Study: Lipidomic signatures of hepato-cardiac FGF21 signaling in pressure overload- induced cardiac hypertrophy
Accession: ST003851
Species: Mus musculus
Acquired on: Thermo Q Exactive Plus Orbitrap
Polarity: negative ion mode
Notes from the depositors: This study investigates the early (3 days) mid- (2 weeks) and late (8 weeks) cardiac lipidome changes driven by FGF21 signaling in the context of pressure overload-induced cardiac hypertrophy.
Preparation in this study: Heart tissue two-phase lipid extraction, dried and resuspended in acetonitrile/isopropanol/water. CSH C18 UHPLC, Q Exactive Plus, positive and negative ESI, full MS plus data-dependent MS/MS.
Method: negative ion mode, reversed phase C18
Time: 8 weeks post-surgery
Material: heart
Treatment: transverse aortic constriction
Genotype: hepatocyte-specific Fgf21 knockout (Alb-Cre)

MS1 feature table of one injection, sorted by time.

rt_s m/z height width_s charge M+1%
1142 395.246 7.7e4 10 - -
1142 237.124 7.7e4 12 - -
1142 239.140 7.7e4 6 - -
1142 264.136 7.6e4 12 - -
1142 246.125 7.4e4 10 - -
1142 180.972 7.2e4 10 - -
1142 253.156 6.9e4 5 - -
1142 231.087 6.9e4 8 - -
1142 185.092 6.6e4 7 - -
1142 269.151 6.6e4 9 - -
1142 220.109 6.3e4 27 - -
1142 248.140 6.2e4 6 - -
1142 194.093 6.0e4 9 - -
1143 158.892 2.6e5 20 - -
1143 267.135 1.4e5 8 - -
1143 242.114 7.7e4 10 - -
1143 238.119 7.7e4 9 - -
1143 205.097 6.2e4 45 - -
1144 247.109 1.5e5 16 - -
1144 296.126 7.1e4 9 - -
1144 184.108 6.0e4 14 - -
1146 186.887 2.7e5 5 - -
1146 160.973 9.8e4 19 - -
1146 232.929 9.5e4 12 - -
1147 200.858 2.5e5 4 - -
1147 233.930 1.9e5 17 - -
1147 234.929 1.8e5 17 - -
1147 230.931 1.6e5 13 - -
1147 368.999 8.8e4 15 - -
1147 397.889 7.3e4 15 - -
1147 212.997 6.0e4 5 - -
1148 236.930 2.8e5 17 - -
1148 238.932 1.4e5 11 - -
1148 156.980 1.4e5 19 - -
1148 235.930 1.0e5 19 - -
1148 546.122 6.4e4 6 - -
1149 159.974 3.1e5 13 - -
1149 180.889 1.0e5 21 - -
1149 172.889 1.3e5 35 - -
1149 159.978 9.2e4 25 - -
1151 176.912 8.9e4 23 - -
1151 381.945 8.4e4 12 - -
1151 236.002 6.6e4 9 - -
1151 221.986 6.6e4 19 - -
1151 219.878 3.1e5 8 - -
1151 221.878 2.0e5 13 - -
1152 340.941 1.9e5 13 1 18
1152 312.887 7.8e4 16 - -
1153 160.885 2.8e5 17 - -
1153 356.915 9.6e4 16 - -
1154 222.840 1.2e5 20 - -
1156 243.953 1.5e5 39 - -
1156 218.877 2.1e5 50 - -
1159 216.879 2.8e5 37 - -
1159 178.858 7.0e4 6 - -
1160 224.880 2.3e5 44 - -
1160 159.974 1.8e5 9 - -
1160 193.926 1.4e5 24 - -
1160 185.910 6.2e4 34 - -
1161 198.863 1.9e5 18 - -
1162 183.855 7.4e4 25 - -
1164 201.940 3.1e5 3 - -
1164 178.858 7.1e4 4 - -
1170 186.887 3.6e5 3 - -
1170 172.097 2.1e5 15 - -
1173 176.858 5.9e4 7 - -
1174 186.887 3.6e5 11 - -
1174 198.863 2.0e5 7 - -
1174 210.848 6.5e4 10 - -
1176 178.858 1.1e5 12 - -
1178 158.885 3.6e5 5 - -
1179 176.858 5.8e4 6 - -
1179 158.081 2.4e5 6 - -
1182 178.858 1.2e5 7 - -
1183 186.887 3.4e5 4 - -
1183 330.857 2.6e5 32 - -
1183 176.858 7.2e4 3 - -
1185 189.888 3.6e5 17 - -
1185 155.886 3.1e5 13 - -
1186 176.858 5.8e4 5 - -
1187 186.887 3.5e5 5 - -
1187 158.081 2.6e5 10 - -
1187 178.858 1.4e5 4 - -
1189 158.885 3.6e5 8 - -
1191 178.858 1.2e5 8 - -
1191 192.889 3.7e5 2 - -
1194 158.885 3.3e5 5 - -
1194 198.903 1.8e5 15 - -
1198 158.885 3.2e5 4 - -
